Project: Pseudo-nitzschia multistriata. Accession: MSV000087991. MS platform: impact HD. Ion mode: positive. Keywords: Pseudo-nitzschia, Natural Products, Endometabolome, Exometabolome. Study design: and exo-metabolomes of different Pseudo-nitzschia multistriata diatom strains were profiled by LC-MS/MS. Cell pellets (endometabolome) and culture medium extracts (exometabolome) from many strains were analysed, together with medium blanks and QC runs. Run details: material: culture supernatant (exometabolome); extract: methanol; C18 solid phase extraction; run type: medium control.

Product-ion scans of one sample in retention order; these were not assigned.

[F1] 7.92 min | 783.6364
783.635 100
781.426 2
552.332 2
551.323 2
495.256 2
311.128 2
285.252 2
283.245 4
237.086 2
137.021 2
124.049 4
123.062 4
122.059 37

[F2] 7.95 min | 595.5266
595.526 100
593.513 16
593.359 1
351.164 1
329.140 1
323.132 1
309.155 1
237.088 1
235.108 1
195.072 1
181.052 1
179.037 1
124.051 1
123.005 1
122.059 3

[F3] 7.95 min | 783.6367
783.638 100
781.425 3
663.461 2
607.403 2
551.332 4
495.254 2
425.203 3
311.139 2
283.247 2
265.117 2
181.053 2
124.050 5
123.062 4
122.059 43
119.088 2
118.085 4

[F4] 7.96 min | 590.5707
588.554 31
588.426 10
587.550 49
587.323 8
310.295 9
307.168 8
253.118 8
237.089 8
211.071 10
197.096 10
197.053 21
196.102 12
195.096 100
195.071 7
181.058 11
177.078 13
151.065 17
137.022 15
133.051 57
123.004 26
121.024 8
89.017 22

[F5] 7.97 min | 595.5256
595.526 100
593.510 30
193.056 1
123.005 2
122.058 1

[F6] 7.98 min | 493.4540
493.454 100
491.367 2
491.290 2
491.244 4
365.182 3
363.169 5
295.098 2
271.090 2
265.123 2
251.103 3
249.089 2
237.090 2
235.107 3
209.060 2
193.054 5
178.063 2
163.047 2
144.017 2
124.048 2
123.003 4
111.038 2
109.026 2

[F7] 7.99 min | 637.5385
637.540 100
635.521 4
635.456 3
635.365 6
393.145 3
377.181 3
329.143 4
295.134 4
283.246 5
279.096 3
277.129 4
255.100 4
238.093 4
237.088 4
223.071 3
207.074 3
197.055 3
195.072 6
165.027 4
137.020 4
123.003 4
80.005 4

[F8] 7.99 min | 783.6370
783.637 100
781.406 5
551.324 2
313.147 3
209.053 2
193.057 4
124.050 6
123.005 4
122.058 58
118.084 4

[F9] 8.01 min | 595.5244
595.524 60
593.512 100

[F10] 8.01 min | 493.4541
493.454 100
491.234 2
441.213 3
435.192 2
363.166 2
335.145 1
321.191 1
307.093 1
295.132 2
293.118 2
279.104 2
277.121 2
251.067 2
223.070 1
209.055 2
197.050 2
193.055 2
177.061 2
169.020 1
153.024 3
123.038 1
80.003 1

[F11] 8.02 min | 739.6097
739.609 100
737.635 2
737.514 1
737.408 1
736.610 4
551.329 1
500.399 1
495.260 1
483.358 1
425.208 1
381.179 1
309.111 1
285.249 1
284.249 1
283.250 1
237.086 1
236.127 1
211.066 1
209.054 1
197.049 1
181.057 1
123.005 1

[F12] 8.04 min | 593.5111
593.511 100
195.097 1

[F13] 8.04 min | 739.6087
739.610 100
737.610 2
737.398 1
736.615 3
552.327 1
551.327 1
500.393 1
472.358 1
365.180 1
284.249 1
283.243 1
237.084 1
181.057 1
137.023 1

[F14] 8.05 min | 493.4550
493.454 100
491.331 2
491.282 2
491.224 1
437.213 1
409.179 1
363.164 2
323.126 1
319.169 1
307.090 1
295.141 1
293.204 1
270.301 2
237.085 2
219.076 1
205.057 1
197.056 1
193.099 1
193.056 2
165.024 1
123.044 1
123.004 2

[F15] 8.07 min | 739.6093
739.609 100
737.617 2
737.404 1
736.613 3
551.323 1
500.390 1
284.251 1
283.245 1
237.089 1
236.123 1
181.056 1
123.005 1

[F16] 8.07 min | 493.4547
493.455 100
491.303 2
491.240 2
490.436 1
490.340 2
389.191 1
379.190 1
363.162 2
325.151 2
317.125 1
293.115 1
265.087 2
251.102 2
251.027 1
235.110 2
209.054 2
193.056 1
179.075 2
173.046 2
147.087 2
137.022 3
123.004 2

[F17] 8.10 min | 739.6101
739.611 100
737.616 3
737.506 1
737.412 1
736.610 3
663.456 1
608.392 1
500.388 1
474.372 1
437.203 1
381.185 1
284.254 1
283.246 1
255.100 1
236.126 1
211.073 1
181.057 1
137.021 1
123.004 1

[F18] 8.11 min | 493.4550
493.455 100
491.354 3
491.297 2
491.221 2
490.280 2
407.230 2
323.132 4
319.170 3
307.135 2
307.092 2
271.107 2
265.086 4
251.106 2
236.113 2
223.073 2
207.070 2
205.060 3
193.062 2
166.028 2
165.021 2
123.003 5
113.021 2

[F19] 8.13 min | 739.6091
739.611 100
737.610 2
737.492 1
737.389 1
736.617 4
551.308 1
500.390 1
472.354 1
439.195 1
397.172 1
381.177 1
367.161 1
293.121 1
283.245 1
255.098 1
236.122 1
211.072 1
197.051 1
177.058 1
165.020 1
122.057 1
80.004 1

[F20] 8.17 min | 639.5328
639.533 100
637.543 7
637.432 2
637.392 2
636.556 1
636.425 5
361.231 2
360.211 3
359.207 20
353.140 2
341.143 1
323.130 2
321.110 1
295.098 1
291.140 1
283.247 2
237.088 2
223.069 2
221.091 2
195.072 2
193.057 2
123.003 1

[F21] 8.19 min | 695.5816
695.582 100
693.602 8
693.458 1
693.365 1
381.167 1
369.178 1
357.137 1
351.168 1
327.133 1
325.147 1
311.129 1
309.152 1
283.247 1
237.088 1
209.055 1
197.051 1
195.069 1
177.059 1
165.021 1
151.041 1
124.009 1
123.006 1

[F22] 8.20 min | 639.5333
639.533 100
637.539 11
637.418 3
637.360 3
637.299 4
636.429 5
360.210 4
359.209 24
323.170 5
323.132 4
295.133 5
295.092 3
283.246 5
267.101 3
265.087 3
251.105 3
221.087 3
209.053 9
197.050 7
195.071 4
181.055 5
164.055 4

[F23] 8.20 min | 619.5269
619.528 100
617.442 4
617.328 4
558.014 8
540.000 21
477.984 7
475.987 5
455.987 4
415.968 3
413.973 2
393.958 6
385.173 3
335.166 2
331.935 3
329.147 2
295.133 3
271.096 2
255.096 2
211.068 3
209.053 2
195.073 3
181.051 2

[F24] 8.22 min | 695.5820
695.582 100
693.602 2
693.471 1
283.246 1
197.053 1
123.005 1

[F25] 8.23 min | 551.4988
551.499 100
549.347 1
549.304 1
549.235 1
365.141 1
335.165 1
325.153 1
307.131 1
298.327 1
283.102 1
281.081 1
271.099 1
237.087 1
235.107 1
211.072 1
193.055 1
181.061 1
179.076 1
179.041 1
177.060 1
137.025 1
123.003 2

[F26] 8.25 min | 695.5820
695.583 100
693.605 2
284.249 1
283.248 1

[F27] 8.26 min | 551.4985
551.498 100
549.477 1
549.261 1
393.222 1
307.092 1
298.336 1
277.119 1
265.084 1
263.102 1
223.105 1
197.052 1
137.022 1

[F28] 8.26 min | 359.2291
359.229 100
357.252 3
357.136 2
303.102 4
155.037 2
137.061 5
137.023 2
123.003 4
87.976 3

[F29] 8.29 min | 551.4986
551.498 100
549.491 1
549.405 1
549.353 1
549.289 1
337.152 1
323.132 1
310.187 1
307.137 1
298.332 1
297.108 1
251.101 1
235.107 1
209.054 1
195.073 1
193.059 1
181.055 1
123.004 1

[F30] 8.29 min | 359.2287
359.228 100
169.055 4
155.040 4
134.037 3
123.001 3
87.976 3
